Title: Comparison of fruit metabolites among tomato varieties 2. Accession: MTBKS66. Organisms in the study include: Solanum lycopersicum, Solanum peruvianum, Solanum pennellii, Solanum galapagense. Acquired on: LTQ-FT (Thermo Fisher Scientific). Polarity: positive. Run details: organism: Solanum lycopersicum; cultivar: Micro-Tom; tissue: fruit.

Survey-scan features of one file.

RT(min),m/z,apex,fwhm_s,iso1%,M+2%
32.31,783.590,5.8e3,35,-,-
32.34,1101.663,8.5e3,68,-,-
32.38,380.040,5.3e3,18,-,-
32.41,810.900,3.0e4,141,-,-
32.41,308.001,1.5e4,33,-,-
32.44,380.042,6.6e3,40,-,-
32.47,142.097,4.2e4,12,-,-
32.47,381.036,2.2e4,25,-,-
32.47,382.029,1.7e4,27,-,-
32.47,540.938,1.4e4,39,-,-
32.47,380.036,1.1e4,71,-,-
32.51,782.586,9.7e3,51,-,-
32.51,612.208,8.5e3,37,-,-
32.51,551.352,8.5e3,18,-,-
32.54,376.047,8.1e3,14,-,-
32.54,379.043,4.9e3,27,-,-
32.57,782.540,8.1e3,14,-,-
32.60,236.184,5.9e4,26,-,-
32.64,1118.687,7.2e3,18,-,-
32.67,609.310,5.5e3,31,-,-
32.67,609.192,3.3e3,14,-,-
32.73,142.098,3.5e4,10,-,-
32.76,239.212,1.2e4,121,-,-
32.80,224.186,1.1e4,66,-,-
32.80,811.437,6.3e3,46,-,-
32.83,228.196,4.8e4,9,-,-
32.83,142.098,3.9e4,11,-,-
32.86,810.398,2.7e4,27,-,-
32.86,646.372,8.9e3,27,-,-
32.86,541.274,8.0e3,45,-,-
32.88,309.998,1.7e4,109,-,-
32.88,308.001,1.4e4,47,-,-
32.88,223.381,7.1e3,14,-,-
32.88,780.586,6.0e3,9,-,-
32.91,382.029,1.5e4,18,-,-
32.91,539.631,8.8e3,18,-,-
32.94,195.088,5.4e3,11,-,-
32.94,236.186,3.2e3,12,-,-
32.97,810.379,1.2e4,95,-,-
32.97,714.552,1.0e4,95,-,-
32.97,1119.689,6.7e3,14,-,-
33.00,228.196,7.7e4,14,12,-
33.00,609.310,5.7e3,16,-,-
33.03,1495.792,8.0e3,31,-,-
33.06,377.042,6.9e4,64,8,100
33.06,697.481,5.4e3,12,-,-
33.06,250.209,4.7e3,11,-,-
33.09,381.036,2.1e4,25,-,-
33.09,540.604,1.7e4,75,79,-
33.09,236.178,5.7e3,18,-,-
33.12,541.615,9.2e3,60,-,-
33.15,142.098,3.6e4,25,-,-
33.15,380.042,5.9e3,27,-,-
33.15,1123.607,4.5e3,20,-,-
33.18,781.541,1.2e4,71,-,-
33.21,207.159,8.9e3,31,-,-
33.21,324.207,7.3e3,16,-,-
33.21,540.955,6.4e3,46,-,-
33.24,236.184,5.9e4,51,-,-
33.24,309.998,1.5e4,60,-,-
33.27,758.555,5.3e3,15,-,-
33.27,782.602,4.3e3,13,-,-
33.31,379.040,5.3e4,9,-,-
33.31,378.039,3.4e4,53,-,-
33.31,143.060,7.2e3,17,-,-
33.34,810.883,1.1e4,57,-,-
33.37,376.023,5.0e3,20,-,-
33.37,469.362,3.4e3,13,-,-
33.40,249.206,4.2e4,33,-,-
33.40,781.525,6.5e3,11,-,-
33.40,1139.618,6.5e3,18,-,-
33.43,377.042,6.5e4,73,-,-
33.43,541.275,7.7e3,13,-,-
33.43,380.041,6.7e3,16,-,-
33.43,811.438,6.2e3,11,-,-
33.43,325.326,5.5e3,7,-,-
33.46,302.305,3.4e4,5,-,-
33.46,326.325,2.5e4,7,-,-
33.46,382.030,1.5e4,78,-,-
33.49,266.233,4.2e4,9,-,-
33.52,381.036,1.9e4,18,-,-
33.52,470.357,1.3e4,95,-,-
33.52,1095.573,1.2e4,7,-,-
33.55,1118.686,8.4e3,51,-,-
33.58,625.277,4.1e3,18,-,-
33.61,469.348,9.9e3,69,-,-
33.61,324.207,5.9e3,9,-,-
33.64,758.554,7.3e3,26,-,-
33.67,540.621,7.6e3,36,-,-
33.67,810.449,6.6e3,72,-,-
33.70,379.039,6.5e4,70,-,-
33.73,249.206,6.9e4,15,-,-
33.73,782.585,1.4e4,21,-,-
33.73,720.410,9.4e3,13,-,-
33.73,1101.732,5.3e3,9,-,-
33.76,786.583,4.9e3,35,-,-
33.80,541.617,9.8e3,41,-,-
33.80,812.421,9.6e3,41,-,-
33.80,611.278,4.9e3,26,-,-
33.83,381.036,2.2e4,22,-,-
33.83,783.591,5.1e3,9,-,-
33.86,235.179,3.9e4,32,-,-
33.89,267.236,1.1e4,10,-,-
33.89,1124.642,5.9e3,13,-,-
33.92,142.098,3.6e4,18,-,-
33.92,611.300,6.9e3,16,-,-
33.92,782.601,6.4e3,30,-,-
33.95,250.210,1.8e4,9,-,-
33.98,271.188,4.6e4,7,-,-
33.98,294.264,2.6e4,7,-,-
33.98,249.203,1.4e4,5,-,-
34.01,267.236,5.1e4,17,-,-
34.01,266.229,1.8e4,14,-,-
34.01,415.198,8.5e3,14,-,-
34.01,610.304,8.2e3,15,-,-
34.04,766.207,1.5e4,12,-,-
34.04,762.195,9.1e3,12,-,-
34.07,713.511,4.9e4,8,53,-
34.07,280.248,3.5e4,20,-,-
34.07,336.275,1.3e4,15,-,-
34.07,469.344,5.9e3,24,-,-
34.10,404.207,7.1e4,13,-,-
34.10,790.381,5.8e4,10,40,-
34.10,762.212,5.0e4,13,35,100
34.10,995.457,4.6e4,13,61,-
34.10,811.311,2.2e4,12,47,-
34.10,285.133,1.9e4,10,-,-
34.10,327.334,1.7e4,8,-,-
34.10,404.203,1.4e4,15,-,-
34.10,652.407,1.3e4,8,-,-
34.10,418.223,7.1e3,10,-,-
34.10,811.382,6.7e3,24,-,-
34.12,294.264,4.6e4,11,-,-
34.12,995.429,1.0e4,13,75,-
34.12,324.207,8.4e3,27,-,-
34.15,271.188,6.3e4,17,-,-
34.15,287.162,3.4e4,18,-,-
34.15,425.137,9.8e3,8,-,-
34.15,350.290,9.7e3,12,-,-
34.15,546.280,8.7e3,13,-,-
34.18,1123.643,6.6e3,52,-,-
34.21,142.098,3.6e4,17,-,-
34.23,250.210,4.2e4,13,-,-
34.23,249.208,2.5e4,5,-,-
34.26,810.382,1.2e4,33,-,-
34.29,1081.539,4.1e4,10,56,-
34.29,758.554,6.0e3,12,-,-
34.32,470.358,7.7e3,10,-,-
34.34,1101.662,1.3e4,7,-,-
34.34,143.118,1.2e4,34,-,-
34.40,142.097,3.2e4,18,-,-
34.42,253.078,3.5e4,8,-,-
34.42,862.363,3.4e4,16,-,-
34.45,780.538,3.9e4,175,-,-
34.45,309.998,2.2e4,25,-,-
34.45,783.555,1.9e4,42,-,-
34.45,308.001,1.8e4,58,-,-
34.48,610.295,1.3e4,25,-,-
34.51,861.360,5.5e4,16,-,-
34.51,253.079,3.5e4,12,-,-
34.51,811.921,3.3e4,735,-,-
34.51,782.586,1.6e4,24,-,-
34.51,818.915,1.3e4,115,-,-
34.53,810.936,1.1e4,81,-,-
34.56,236.184,5.0e4,12,-,-
34.62,266.233,6.4e4,17,-,-
34.67,810.399,2.4e4,11,39,-
34.67,381.036,2.2e4,38,-,-
34.67,271.188,1.7e4,29,-,-
34.70,380.040,5.7e3,22,-,-
34.72,476.278,2.3e4,8,-,-
34.75,142.098,2.8e4,16,-,-
34.75,309.998,1.6e4,17,-,-
34.75,810.448,5.8e3,15,-,-
34.75,376.023,5.2e3,15,-,-
34.75,1119.692,4.1e3,15,-,-
34.78,540.621,7.8e3,24,-,-
34.78,781.528,7.7e3,36,-,-
34.81,341.251,4.7e3,9,-,-
34.84,607.266,1.2e4,26,-,-
34.84,811.438,6.6e3,24,-,-
34.87,266.233,5.4e4,7,-,-
34.87,540.939,1.3e4,36,-,-
34.87,760.578,5.4e3,10,-,-
34.89,379.039,6.5e4,58,8,-
34.89,353.353,2.0e4,10,-,-
34.89,143.118,1.1e4,28,-,-
34.89,674.440,1.1e4,30,-,-
34.89,546.279,7.4e3,12,-,-
34.89,376.050,5.3e3,17,-,-
34.92,239.212,1.1e4,28,-,-
34.92,250.210,9.8e3,38,-,-
34.95,142.098,3.0e4,15,-,-
34.95,224.186,1.1e4,43,-,-
34.95,759.557,6.3e3,14,-,-
34.95,610.305,5.5e3,21,-,-
34.95,695.467,5.1e3,19,-,-
34.98,377.042,6.3e4,27,-,-
34.98,266.233,4.5e4,9,-,-
34.98,810.436,1.3e4,61,-,-
34.98,198.185,1.0e4,60,-,-
34.98,236.181,6.4e3,20,-,-
35.01,381.036,1.9e4,30,-,-
35.01,551.277,8.1e3,16,-,-
35.04,468.263,2.7e4,11,46,-
35.04,468.257,5.0e3,11,-,-
35.10,662.369,1.2e4,12,-,-
35.13,541.617,8.9e3,18,-,-
35.13,610.214,7.3e3,53,-,-
35.13,811.385,4.7e3,20,-,-
35.16,345.282,6.0e3,13,-,-
35.18,267.236,9.0e3,27,-,-
35.22,143.118,9.8e3,22,-,-
35.22,271.188,9.0e3,7,-,-
35.24,142.098,2.9e4,16,-,-
35.24,810.885,1.2e4,83,-,-
35.27,249.206,4.8e4,24,-,-
35.27,469.347,9.4e3,58,-,-
35.27,280.248,9.3e3,50,-,-
35.27,783.606,5.6e3,23,-,-
35.34,810.399,2.7e4,39,-,-
35.34,546.280,7.2e3,24,-,-
35.34,380.042,6.8e3,31,-,-
35.37,540.939,1.4e4,70,-,-
35.37,810.380,1.2e4,42,-,-
35.37,540.621,1.0e4,37,-,-
35.37,271.188,1.0e4,11,-,-
35.40,207.159,7.9e3,36,-,-
35.40,266.230,7.1e3,20,-,-
35.40,695.467,4.9e3,9,-,-
35.40,236.176,4.1e3,28,-,-
35.43,371.327,1.5e4,7,-,-
35.43,378.068,3.1e3,9,-,-
35.46,811.403,1.0e4,17,-,-
35.49,309.998,1.5e4,69,-,-
35.49,1125.688,9.8e3,7,-,-
35.52,253.086,3.0e4,28,-,-
35.55,266.233,4.2e4,13,-,-
35.55,781.576,6.7e3,40,-,-
35.58,236.184,6.0e4,60,-,-
35.61,377.047,7.1e3,17,-,-
35.61,611.277,6.2e3,26,-,-
35.65,377.042,6.9e4,64,-,-
35.65,381.036,2.4e4,40,-,-
35.65,541.616,1.0e4,31,-,-
35.71,142.098,3.0e4,37,-,-
35.74,625.360,1.3e4,37,-,-
35.74,660.398,9.2e3,13,-,-
35.77,781.522,5.5e3,15,-,-
35.80,249.206,4.2e4,44,-,-
35.80,541.282,3.3e4,43,-,-
35.83,607.349,1.4e4,37,-,-
35.83,810.603,7.2e3,11,147,-
35.86,267.236,9.3e3,29,-,-
35.86,812.422,8.4e3,90,-,-
35.89,253.086,2.3e4,7,-,-
35.89,239.212,1.0e4,42,-,-
35.89,774.567,7.5e3,13,-,-
35.89,469.347,5.9e3,16,-,-
35.89,1119.692,5.3e3,26,-,-
35.89,377.034,4.0e3,15,-,-
35.89,235.198,3.2e3,11,-,-
35.92,784.550,4.3e3,15,-,-
35.95,518.325,4.9e4,11,23,-
35.95,266.233,4.2e4,54,-,-
35.98,143.118,9.9e3,27,-,-
35.98,810.451,7.3e3,27,-,-
35.98,378.020,5.6e3,32,-,-
36.01,253.086,2.7e4,14,-,-
36.01,782.541,2.5e4,68,-,-
36.01,783.556,1.7e4,66,-,-
36.01,610.296,1.4e4,78,-,-
36.01,611.276,6.5e3,62,-,-
36.01,249.209,4.3e3,42,-,-
36.07,309.998,1.5e4,7,-,-
36.07,1120.734,9.4e3,36,-,-
36.07,612.209,7.1e3,14,-,-
36.10,780.587,7.9e3,50,-,-
36.10,379.030,4.5e3,16,-,-
36.13,461.747,5.1e4,10,43,-
36.13,545.945,1.1e4,29,-,-
36.16,382.030,1.4e4,109,-,-
36.16,540.956,9.1e3,54,-,-
36.16,461.741,8.5e3,8,-,-
36.16,1118.687,8.1e3,107,-,-
36.19,142.098,3.1e4,5,-,-
36.19,331.003,2.4e4,5,-,-
36.19,609.240,6.8e3,66,-,-
36.19,610.215,6.7e3,32,-,-
36.19,280.248,6.3e3,24,-,-
36.19,610.304,5.8e3,49,-,-
36.24,381.036,2.0e4,23,-,-
36.24,253.086,2.0e4,6,-,-
36.24,327.005,1.7e4,16,-,-
36.24,810.449,7.0e3,11,98,-
36.27,781.577,6.5e3,31,-,-
36.27,143.060,5.9e3,11,-,-
36.27,609.311,4.7e3,10,-,-
36.29,704.416,2.9e4,23,37,-
36.29,784.560,8.0e3,69,-,-
36.32,236.184,6.2e4,20,-,-
36.32,781.540,1.1e4,13,-,-
36.32,343.267,8.4e3,18,-,-
36.32,143.118,8.3e3,11,-,-
36.35,142.098,2.6e4,11,-,-
36.37,308.001,1.7e4,17,-,-
36.37,239.212,1.1e4,60,-,-
36.37,541.617,1.0e4,36,-,-
36.43,142.098,2.9e4,16,-,-
36.43,818.414,1.5e4,126,-,-
36.43,143.118,7.3e3,19,-,-
36.46,610.261,6.4e3,12,-,-
36.49,235.175,6.5e3,138,-,-
36.49,780.586,5.5e3,17,-,-
36.49,377.033,5.5e3,11,-,-
36.52,760.576,7.0e3,12,-,-
36.52,376.049,5.8e3,26,-,-
36.52,811.439,5.5e3,31,-,-
36.55,198.185,9.0e3,47,-,-
36.55,540.622,7.4e3,23,-,-
36.55,781.577,6.5e3,40,-,-
36.58,377.042,7.4e4,51,-,-
36.58,253.086,1.9e4,9,-,-
36.58,308.001,1.9e4,21,-,-
36.58,1123.644,7.3e3,21,-,-
36.58,1119.692,6.8e3,13,-,-
36.61,810.383,1.4e4,54,-,-
36.61,382.030,1.3e4,47,-,-
36.61,541.274,1.1e4,16,-,-
36.61,810.449,5.7e3,9,-,-
36.64,518.325,2.3e4,10,-,-
36.64,786.585,1.1e4,52,-,-
36.64,607.266,1.1e4,12,-,-
36.67,379.039,7.2e4,143,-,-
36.67,142.098,2.5e4,38,-,-
36.67,783.591,1.3e4,81,54,-
36.69,381.036,2.2e4,36,-,-
36.69,783.607,6.5e3,10,-,-
36.72,378.039,3.6e4,15,-,-
36.72,783.554,2.3e4,70,-,-
36.72,253.086,1.7e4,13,-,-
36.72,309.177,7.1e3,15,-,-
36.75,268.152,4.2e4,12,-,-
36.75,876.432,3.0e4,13,46,-
36.75,502.328,1.3e4,7,-,-
36.78,309.181,5.5e4,12,-,-
36.78,781.541,1.7e4,41,-,-
36.78,226.108,1.4e4,8,-,-
36.78,695.466,1.3e4,22,-,-
36.78,810.603,6.4e3,30,-,-
36.81,780.574,1.6e4,154,-,-
36.83,380.043,6.6e3,8,-,-
36.86,249.206,3.5e4,46,-,-
36.86,541.282,3.3e4,33,-,-
36.86,143.118,1.3e4,14,-,-
36.86,541.617,8.6e3,24,-,-
36.89,649.360,1.4e4,10,-,-
36.89,810.449,5.6e3,17,84,-
36.92,494.326,1.5e4,10,-,-
36.92,782.505,6.1e3,17,-,-
36.95,781.528,8.6e3,30,-,-
36.95,267.236,6.3e3,18,-,-
36.95,266.231,5.3e3,15,-,-
36.98,783.606,8.0e3,41,-,-
37.04,812.420,9.1e3,20,-,-
37.04,780.589,6.2e3,11,-,-
37.06,381.036,1.9e4,28,-,-
37.06,236.176,5.1e3,18,-,-
37.09,377.042,6.9e4,20,-,-
37.09,207.159,8.1e3,8,-,-
37.09,612.210,6.6e3,13,-,-
37.09,376.050,6.3e3,13,-,-
37.09,410.763,5.0e3,8,-,-
37.11,236.184,6.5e4,13,-,-
37.11,249.206,3.4e4,19,-,-
37.11,308.001,1.8e4,17,-,-
37.11,780.523,1.1e4,13,-,-
37.11,143.118,8.6e3,13,-,-
37.17,833.522,7.9e3,16,-,-
37.17,1102.666,5.6e3,20,-,-
37.17,609.241,4.5e3,15,-,-
37.19,355.369,2.3e4,6,-,-
37.22,781.541,1.3e4,57,-,-
37.22,811.401,1.0e4,15,-,-
37.25,382.030,1.2e4,16,-,-
37.31,309.998,1.8e4,72,-,-
37.31,541.617,1.0e4,21,-,-
37.34,783.556,2.4e4,67,-,-
37.34,1125.688,1.2e4,19,-,-
37.34,756.558,1.1e4,27,-,-
37.34,810.951,8.5e3,14,-,-
37.37,1118.687,8.0e3,63,-,-
37.37,786.586,7.9e3,19,-,-
37.37,540.956,7.9e3,47,-,-
37.37,810.602,7.4e3,7,-,-
37.37,143.118,7.2e3,21,-,-
37.37,207.159,6.9e3,20,-,-
37.40,284.331,2.8e4,7,-,-
37.40,818.917,1.1e4,51,-,-
37.43,381.036,2.1e4,11,-,-
